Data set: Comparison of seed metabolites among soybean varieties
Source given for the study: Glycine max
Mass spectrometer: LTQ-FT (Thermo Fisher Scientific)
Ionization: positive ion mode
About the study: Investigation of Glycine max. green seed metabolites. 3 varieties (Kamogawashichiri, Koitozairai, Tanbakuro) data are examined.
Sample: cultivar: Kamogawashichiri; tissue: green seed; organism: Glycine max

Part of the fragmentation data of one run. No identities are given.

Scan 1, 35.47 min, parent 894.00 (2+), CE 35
strong (>30%): 423.35 567.04 581.33 725.18 743.04
medium (5-30%): 405.51 441.24 549.11 566.40 582.39 585.19 599.30 726.25 742.42

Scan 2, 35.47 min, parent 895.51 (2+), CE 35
strong (>30%): 423.42 424.43 566.99 567.99 581.34 582.34 725.17 726.18 743.03 743.98
medium (5-30%): 405.37 441.37 584.95 761.22

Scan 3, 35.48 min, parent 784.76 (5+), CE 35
strong (>30%): 956.19
medium (5-30%): 765.00 919.00 938.13 943.95 944.70 955.47
weak (<5%): 952.62

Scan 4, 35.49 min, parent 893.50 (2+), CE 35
strong (>30%): 423.40 567.18 581.45 725.16 743.11
medium (5-30%): 365.29 405.40 441.32 549.00 566.49 584.97 599.33 761.15
weak (<5%): 742.31

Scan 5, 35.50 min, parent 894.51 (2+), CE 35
strong (>30%): 423.33 566.98 581.29 725.13 743.01
medium (5-30%): 405.42 424.42 441.29 568.01 582.40 585.07 599.25 726.21 761.07

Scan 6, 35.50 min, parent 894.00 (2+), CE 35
strong (>30%): 423.44 566.93 581.33 725.14 743.00
medium (5-30%): 405.37 441.24 549.12 585.13 599.25 761.05
weak (<5%): 726.15 742.39

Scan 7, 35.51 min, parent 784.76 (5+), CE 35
strong (>30%): 944.05 955.81 956.53
medium (5-30%): 764.76 765.59 919.13 938.18 944.94 949.04 952.22

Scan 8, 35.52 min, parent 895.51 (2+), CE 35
strong (>30%): 423.36 424.36 567.01 568.09 581.36 582.37 725.17 726.18 742.94 743.95
medium (5-30%): 441.24 584.97 727.27 760.88

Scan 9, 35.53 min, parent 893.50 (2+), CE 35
strong (>30%): 423.35 567.07 581.38 725.13
medium (5-30%): 405.49 441.16 549.12 584.91 599.23 742.51 743.18 760.83
weak (<5%): 365.39

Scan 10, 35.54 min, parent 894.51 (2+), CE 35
strong (>30%): 423.38 567.01 581.39 725.15 743.01
medium (5-30%): 405.42 424.38 568.15 582.42 585.02 599.32 726.18 742.22 760.93

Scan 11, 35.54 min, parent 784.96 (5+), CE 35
strong (>30%): 956.20
medium (5-30%): 765.05 938.18 944.27 952.67
weak (<5%): 951.56

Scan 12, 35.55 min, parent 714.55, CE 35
strong (>30%): 696.41
medium (5-30%): 534.40 573.50
weak (<5%): 574.59

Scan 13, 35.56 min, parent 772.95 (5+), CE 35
strong (>30%): 941.90
medium (5-30%): 753.70 929.86 938.05
weak (<5%): 904.94

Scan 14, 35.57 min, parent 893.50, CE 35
strong (>30%): 423.35 567.04 581.41 725.24 743.08
medium (5-30%): 405.46 441.38 549.09 584.99 599.30 724.53 760.94
weak (<5%): 365.40 742.10

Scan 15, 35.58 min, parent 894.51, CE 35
strong (>30%): 423.36 567.02 581.32 725.14 743.04
medium (5-30%): 405.39 424.51 568.14 582.43 585.10 599.22 726.21 742.34 744.08

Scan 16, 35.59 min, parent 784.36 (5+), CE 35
strong (>30%): 955.58 956.35
medium (5-30%): 765.37 943.87 944.75 951.49 952.62
weak (<5%): 919.52 938.32 948.85

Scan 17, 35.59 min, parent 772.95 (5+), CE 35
strong (>30%): 941.96
medium (5-30%): 753.70 905.11 929.77 930.50 941.08
weak (<5%): 937.54 938.48

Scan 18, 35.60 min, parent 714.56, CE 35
strong (>30%): 696.39
medium (5-30%): 534.40 573.52
weak (<5%): 574.57

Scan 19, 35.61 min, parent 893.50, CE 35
strong (>30%): 423.31 567.11 581.37 725.12 743.00
medium (5-30%): 365.37 405.46 441.36 566.46 584.68 585.39 599.22 761.10

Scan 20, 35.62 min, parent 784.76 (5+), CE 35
strong (>30%): 955.81 956.52
medium (5-30%): 764.96 919.39 938.40 943.74 944.58 949.10 951.62 952.51

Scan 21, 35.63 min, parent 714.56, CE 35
strong (>30%): 696.39
medium (5-30%): 534.50 573.52 574.53

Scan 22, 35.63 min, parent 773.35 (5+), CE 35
strong (>30%): 941.96
medium (5-30%): 753.56 929.67 930.37 941.20
weak (<5%): 905.18 938.20

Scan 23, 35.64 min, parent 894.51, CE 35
strong (>30%): 423.35 566.91 581.30 725.18 743.06
medium (5-30%): 405.34 424.42 441.31 568.16 582.45 585.02 599.30 726.20 760.87

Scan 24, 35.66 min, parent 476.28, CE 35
strong (>30%): 335.28 458.21
medium (5-30%): 336.30 415.17 459.32
weak (<5%): 261.29

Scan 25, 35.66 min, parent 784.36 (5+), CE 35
strong (>30%): 956.32
medium (5-30%): 764.97 919.15 943.82 944.53 952.29 955.41

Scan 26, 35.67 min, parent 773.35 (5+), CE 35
strong (>30%): 941.52 942.20
medium (5-30%): 753.69 904.92 923.55 929.59 930.48 934.37 938.01
weak (<5%): 905.86 935.13

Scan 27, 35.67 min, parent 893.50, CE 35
strong (>30%): 423.39 567.13 581.32 725.11
medium (5-30%): 365.45 405.34 441.17 549.14 566.47 585.31 598.95 599.55 742.39 743.29

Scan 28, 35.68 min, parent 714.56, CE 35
strong (>30%): 696.36
medium (5-30%): 534.39 573.49 574.61

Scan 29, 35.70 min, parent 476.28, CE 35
strong (>30%): 335.33 458.23
medium (5-30%): 261.31 336.33 415.20 459.20

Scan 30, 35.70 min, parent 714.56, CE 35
strong (>30%): 696.38
medium (5-30%): 534.41 573.46
weak (<5%): 574.51
